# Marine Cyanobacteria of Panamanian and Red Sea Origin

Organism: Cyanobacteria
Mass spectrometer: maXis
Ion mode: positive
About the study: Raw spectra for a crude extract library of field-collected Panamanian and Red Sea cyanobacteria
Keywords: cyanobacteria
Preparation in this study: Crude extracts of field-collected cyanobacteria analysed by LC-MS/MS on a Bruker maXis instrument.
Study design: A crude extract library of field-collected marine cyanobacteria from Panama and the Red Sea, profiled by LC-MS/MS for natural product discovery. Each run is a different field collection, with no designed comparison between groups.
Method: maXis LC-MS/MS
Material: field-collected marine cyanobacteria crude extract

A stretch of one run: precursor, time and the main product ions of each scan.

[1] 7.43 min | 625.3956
{"mz": [265.1088, 266.2455, 281.2497, 297.2388, 298.2489, 307.1970, 311.1992, 333.1599, 337.1034, 338.1046, 349.0630, 365.1374, 366.1299, 369.2435, 372.2381, 377.1856, 466.2534, 622.3545, 625.3929],
 "relInt": [6, 6, 9, 21, 9, 17, 9, 7, 24, 7, 6, 6, 6, 11, 9, 6, 9, 7, 100]}

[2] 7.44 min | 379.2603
{"mz": [69.9114, 113.0227, 163.1129, 235.1778, 260.2224, 261.0792, 264.1123, 265.1331, 277.1889, 293.1460, 307.1984, 307.9092, 308.2024, 309.1050, 309.2040, 313.2059, 341.2425, 351.2510, 355.1727, 356.1406, 357.7428, 361.3300, 377.1349, 377.1756, 379.2564],
 "relInt": [3, 2, 2, 17, 3, 2, 3, 2, 10, 2, 100, 3, 15, 2, 7, 2, 3, 3, 2, 2, 2, 3, 3, 3, 96]}

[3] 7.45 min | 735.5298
{"mz": [184.0708, 235.1772, 236.1798, 277.1841, 307.1990, 308.2024, 337.1039, 379.2569, 380.2579, 381.2645],
 "relInt": [3, 6, 3, 4, 40, 10, 3, 100, 16, 5]}

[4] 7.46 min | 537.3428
{"mz": [151.0752, 182.1923, 238.1452, 245.1244, 277.1512, 277.2292, 279.1965, 281.2426, 287.1573, 297.2327, 317.1634, 333.1971, 337.1060, 396.2101, 413.2252, 422.2162, 471.7969, 537.3393],
 "relInt": [6, 13, 6, 5, 5, 5, 5, 5, 9, 5, 6, 5, 9, 6, 6, 7, 7, 100]}

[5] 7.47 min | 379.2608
{"mz": [113.0212, 125.0442, 235.1789, 277.1891, 289.1897, 307.1999, 308.2024, 377.1997, 379.2568],
 "relInt": [2, 2, 9, 6, 2, 100, 18, 4, 78]}

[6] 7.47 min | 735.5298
{"mz": [124.0432, 184.0722, 222.0561, 235.1791, 277.1865, 307.1986, 307.2429, 308.2044, 309.2104, 349.2112, 359.0389, 365.1353, 377.2012, 379.2560, 380.2633, 381.2577, 381.2878, 391.1828],
 "relInt": [3, 4, 3, 10, 5, 44, 3, 13, 4, 3, 3, 5, 3, 100, 23, 4, 4, 3]}

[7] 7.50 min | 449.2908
{"mz": [182.1856, 186.0871, 212.1752, 214.2151, 217.1577, 219.1416, 235.1730, 236.1680, 251.1945, 257.1516, 316.1938, 337.1525, 340.2017, 408.1298, 446.3630, 447.2888, 449.2870],
 "relInt": [6, 6, 6, 5, 9, 6, 16, 5, 11, 6, 7, 8, 7, 8, 4, 6, 100]}

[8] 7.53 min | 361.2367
{"mz": [105.0340, 106.0385, 161.0467, 163.0759, 164.0758, 175.0110, 222.1241, 235.1682, 258.8029, 301.1644, 315.1817, 318.0857, 331.2052, 355.1978, 359.1728, 359.2178, 359.3629, 361.2356],
 "relInt": [34, 14, 11, 100, 32, 14, 15, 10, 17, 10, 23, 12, 10, 14, 13, 25, 14, 93]}

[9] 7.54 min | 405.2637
{"mz": [155.0658, 155.1057, 163.0741, 183.0280, 195.1749, 211.1691, 211.2000, 217.1587, 219.1700, 235.1662, 265.1313, 293.1397, 321.1117, 388.1695, 396.2218, 403.2624, 403.3235, 405.2601],
 "relInt": [6, 13, 6, 9, 6, 10, 9, 11, 8, 14, 11, 13, 6, 6, 8, 7, 5, 100]}

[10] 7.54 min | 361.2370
{"mz": [98.9773, 105.0292, 163.0775, 233.1606, 263.2049, 303.2811, 307.1586, 339.2043, 342.2076, 342.2444, 343.2348, 354.7256, 359.2114, 361.2360],
 "relInt": [15, 15, 57, 12, 12, 16, 16, 12, 16, 17, 10, 15, 22, 100]}

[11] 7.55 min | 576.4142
{"mz": [155.0685, 213.0364, 233.1948, 287.1684, 296.2151, 297.2395, 298.2413, 299.1614, 299.2558, 300.1651, 301.1410, 302.1432, 303.1885, 303.2383, 305.1693, 305.2076, 317.1598, 317.2069, 321.2646, 323.2082, 323.2545, 329.2031, 337.1003, 338.1175, 359.2326, 365.1441, 366.1339, 411.1819, 417.7491, 471.3409, 513.3110, 537.2272, 559.3814, 576.4125],
 "relInt": [6, 6, 4, 6, 4, 57, 15, 100, 6, 9, 40, 6, 7, 5, 6, 4, 5, 6, 4, 5, 4, 7, 7, 5, 5, 10, 4, 6, 6, 4, 4, 5, 8, 24]}

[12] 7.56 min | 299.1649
{"mz": [95.1262, 109.1009, 116.9876, 123.1149, 133.1057, 149.1311, 161.0608, 174.0600, 177.1566, 193.1628, 199.1553, 211.0540, 212.1752, 245.0824, 245.2222, 253.1635, 257.0815, 257.2520, 258.1585, 259.1648, 265.2516, 270.1234, 275.1589, 281.0511, 282.2803, 297.0991, 297.1881, 297.2402, 299.1623],
 "relInt": [2, 2, 2, 2, 1, 1, 2, 2, 3, 2, 1, 1, 2, 1, 3, 1, 2, 1, 2, 1, 1, 2, 1, 1, 7, 2, 3, 21, 100]}

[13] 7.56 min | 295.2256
{"mz": [94.0713, 119.0904, 122.0972, 123.1190, 141.1316, 161.0957, 162.0980, 163.0708, 165.0532, 165.1193, 179.1064, 183.0647, 195.1715, 203.1055, 204.1446, 219.1044, 221.1182, 222.1189, 223.7978, 235.1648, 236.1753, 237.1201, 239.1288, 257.1468, 257.2479, 267.1936, 275.1727, 275.2376, 277.1781, 277.2205, 282.1745, 293.1393, 293.2064, 293.2467, 293.2829, 295.2256],
 "relInt": [8, 9, 9, 12, 10, 23, 8, 7, 13, 7, 19, 10, 9, 12, 7, 7, 100, 31, 9, 21, 7, 8, 9, 33, 9, 6, 10, 12, 14, 6, 9, 7, 54, 19, 13, 30]}

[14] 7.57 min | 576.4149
{"mz": [91.0224, 226.1318, 233.1874, 277.2134, 279.1854, 281.2431, 289.7514, 297.2395, 298.2419, 299.1614, 299.2439, 300.1660, 301.1405, 301.1750, 302.1482, 303.1402, 303.1898, 303.2287, 305.2079, 306.2044, 314.1870, 318.1712, 319.2304, 321.0465, 322.2674, 337.1069, 338.1050, 351.1831, 365.1339, 370.1806, 433.2102, 450.2466, 559.3860, 560.3813],
 "relInt": [5, 5, 4, 5, 5, 5, 6, 76, 37, 100, 10, 21, 81, 10, 9, 9, 11, 7, 9, 6, 5, 3, 7, 5, 5, 6, 6, 8, 22, 6, 5, 5, 10, 6]}

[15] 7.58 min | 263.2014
{"mz": [108.0818, 109.0634, 109.0866, 122.0968, 123.0837, 124.0780, 125.0844, 126.0889, 133.1004, 138.0886, 149.0984, 150.1239, 153.0863, 163.1138, 164.0818, 166.0798, 191.1019, 195.0359, 195.1416, 204.1638, 221.1506, 234.2272, 235.1392, 247.1658, 248.2427, 261.1138, 261.1813, 261.2191, 263.1998],
 "relInt": [28, 15, 15, 71, 18, 25, 19, 39, 29, 19, 20, 13, 18, 15, 18, 20, 15, 18, 12, 15, 15, 44, 13, 14, 26, 38, 26, 15, 100]}

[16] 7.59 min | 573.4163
{"mz": [297.2401, 298.2427, 299.1610, 300.1659, 301.1405, 302.1452, 334.1634, 559.3797],
 "relInt": [100, 23, 17, 4, 20, 2, 2, 2]}

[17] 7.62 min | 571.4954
{"mz": [292.1260, 292.2380, 293.2115, 294.2028, 295.1395, 295.1665, 297.1358, 297.2402, 298.2415, 299.1639, 299.1948, 301.1403, 301.2168, 302.1462, 313.2869, 336.2296, 337.0960, 365.1383, 451.1414, 552.5014],
 "relInt": [2, 3, 5, 2, 3, 2, 3, 100, 11, 9, 3, 19, 3, 2, 2, 3, 3, 4, 3, 3]}

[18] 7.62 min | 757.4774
{"mz": [184.0721, 185.0789, 355.1552, 365.1301, 461.2239, 612.5396, 753.5190, 754.5330, 757.4689],
 "relInt": [9, 4, 6, 5, 6, 5, 5, 9, 100]}

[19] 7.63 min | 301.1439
{"mz": [111.1216, 137.1272, 179.1063, 183.0849, 183.1208, 185.9181, 187.1069, 189.0515, 212.2454, 216.1682, 245.0796, 247.2351, 254.2162, 258.1884, 259.1696, 266.1132, 281.1960, 282.2743, 287.1975, 299.1646, 299.2318, 301.1418],
 "relInt": [3, 4, 4, 4, 3, 4, 4, 4, 6, 5, 7, 3, 5, 3, 4, 5, 6, 4, 4, 18, 5, 100]}

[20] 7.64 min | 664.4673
{"mz": [121.0630, 133.0836, 145.1035, 165.0882, 176.1203, 233.1899, 277.2090, 337.1055, 351.1909, 352.1941, 365.1411, 387.1488, 498.7194, 647.4279, 648.4287, 661.4438, 664.4603],
 "relInt": [10, 8, 9, 15, 12, 25, 12, 14, 13, 14, 21, 8, 12, 18, 8, 12, 100]}

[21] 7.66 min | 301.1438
{"mz": [159.1172, 163.1493, 179.0862, 181.1039, 205.1216, 212.2329, 218.1347, 222.1448, 232.1070, 238.0683, 245.0822, 256.1319, 257.2485, 261.1778, 265.2535, 282.2769, 283.7701, 293.1839, 299.1650, 301.1401],
 "relInt": [3, 2, 5, 4, 3, 2, 3, 4, 3, 3, 3, 3, 3, 2, 4, 6, 4, 3, 12, 100]}

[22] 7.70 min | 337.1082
{"mz": [95.0817, 179.0757, 227.1306, 255.0448, 277.2105, 278.1766, 280.3036, 293.1774, 299.1592, 315.6589, 320.2928, 335.1239, 335.1935, 335.2145, 335.2550, 337.1044],
 "relInt": [7, 7, 5, 7, 5, 9, 7, 10, 10, 7, 5, 22, 5, 8, 5, 100]}

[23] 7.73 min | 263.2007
{"mz": [125.0856, 126.0920, 133.1021, 135.1145, 140.1115, 159.1101, 172.1241, 175.1504, 196.1818, 234.2202, 248.2436, 261.1161, 261.1848, 261.2260, 263.1982],
 "relInt": [32, 37, 31, 57, 39, 32, 33, 28, 41, 27, 35, 55, 100, 69, 75]}

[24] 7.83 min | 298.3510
{"mz": [97.1032, 186.2194, 200.2051, 237.1917, 241.1006, 245.0769, 255.1790, 257.1581, 257.2513, 269.1196, 279.2356, 282.2694, 296.2055],
 "relInt": [43, 59, 43, 43, 44, 34, 57, 100, 55, 51, 48, 34, 72]}

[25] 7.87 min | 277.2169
{"mz": [98.0594, 107.0689, 107.0854, 135.0883, 137.0970, 149.0228, 149.0933, 149.1330, 150.0236, 165.1258, 173.0562, 181.0796, 201.0778, 203.1041, 203.1298, 217.1571, 217.1917, 218.1593, 221.1108, 223.1150, 231.1820, 237.1117, 248.2332, 257.1318, 257.1927, 259.2418, 261.1870, 261.2365, 275.1112, 275.1616, 275.1986, 275.2350, 277.2139],
 "relInt": [3, 4, 5, 3, 3, 100, 3, 5, 13, 3, 4, 4, 3, 3, 3, 4, 4, 3, 3, 4, 4, 4, 5, 3, 4, 3, 3, 3, 4, 6, 9, 5, 11]}

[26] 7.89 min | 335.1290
{"mz": [135.1179, 137.0586, 162.0981, 187.1205, 197.1327, 237.1731, 263.2406, 280.2587, 293.0919, 317.1671, 319.2596, 333.1668, 333.2432, 335.1259],
 "relInt": [3, 3, 3, 5, 4, 3, 3, 4, 3, 2, 3, 23, 4, 100]}

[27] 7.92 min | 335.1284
{"mz": [135.0890, 181.0612, 206.1325, 217.0423, 221.1248, 267.1364, 293.1723, 297.1421, 319.2197, 332.3426, 333.1671, 333.2312, 335.1246],
 "relInt": [11, 10, 9, 9, 7, 10, 8, 7, 10, 9, 66, 22, 100]}

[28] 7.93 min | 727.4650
{"mz": [184.0726, 337.1044, 387.2845, 404.2531, 415.2105, 419.1797, 420.1848, 421.1878, 435.2242, 451.2390, 465.2679, 493.2145, 551.4973, 727.4598],
 "relInt": [11, 7, 6, 5, 4, 4, 8, 5, 8, 4, 4, 7, 7, 100]}

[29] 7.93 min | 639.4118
{"mz": [209.1919, 297.0730, 301.1394, 302.1437, 311.1486, 312.2195, 315.1712, 327.2447, 333.1703, 334.1853, 335.1304, 337.1100, 338.1068, 343.1796, 360.2135, 361.2293, 361.2657, 363.2507, 365.1349, 366.1398, 454.2278, 590.8012, 636.4520, 637.3639, 639.4074],
 "relInt": [11, 6, 21, 6, 9, 7, 8, 7, 14, 8, 7, 9, 5, 8, 5, 7, 10, 5, 43, 6, 6, 7, 5, 6, 100]}

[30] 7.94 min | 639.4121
{"mz": [136.9829, 199.0963, 243.1243, 271.1526, 281.2563, 301.1378, 302.1473, 303.1563, 311.1940, 328.2115, 333.1630, 337.1010, 359.2079, 361.1837, 361.2439, 363.2475, 364.2454, 365.1349, 365.2030, 365.8615, 366.1385, 409.2217, 518.1768, 553.3021, 595.3162, 637.2983, 637.4681, 639.4081],
 "relInt": [4, 3, 6, 6, 4, 23, 3, 7, 3, 5, 7, 6, 4, 6, 4, 6, 4, 22, 6, 5, 9, 3, 5, 4, 3, 3, 5, 100]}
